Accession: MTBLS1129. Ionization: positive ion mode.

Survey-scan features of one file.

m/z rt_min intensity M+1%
262.136 2.30 9.4e3 15
675.296 2.30 4.1e3 64
277.103 2.30 4.0e3 -
655.273 2.30 3.5e3 -
382.209 2.30 9.8e3 45
320.077 2.30 5.9e3 -
543.808 2.30 4.7e3 -
763.402 2.30 3.7e3 -
330.202 2.31 7.9e3 -
544.056 2.31 5.2e3 -
393.204 2.31 4.8e3 31
230.141 2.31 4.5e3 -
408.737 2.31 3.4e3 46
569.318 2.31 6.1e3 -
375.186 2.31 5.9e3 -
569.068 2.31 5.1e3 85
230.138 2.31 4.7e3 -
167.549 2.31 4.5e3 -
231.907 2.31 4.2e3 -
338.195 2.31 3.6e3 66
551.560 2.32 4.6e3 -
338.200 2.32 4.1e3 58
589.300 2.32 5.2e3 69
346.222 2.33 1.2e4 -
229.155 2.33 8.5e3 -
348.176 2.33 6.7e3 -
276.181 2.33 3.5e3 -
227.081 2.33 1.6e4 -
306.039 2.33 8.6e3 -
302.191 2.33 3.9e3 -
302.080 2.33 3.5e3 -
117.058 2.34 2.7e4 -
132.081 2.34 2.6e4 10
115.055 2.34 2.3e4 14
289.049 2.34 2.0e4 18
142.065 2.34 1.6e4 -
130.065 2.34 1.5e4 14
498.063 2.34 1.3e4 -
497.859 2.34 9.5e3 -
622.826 2.34 8.8e3 -
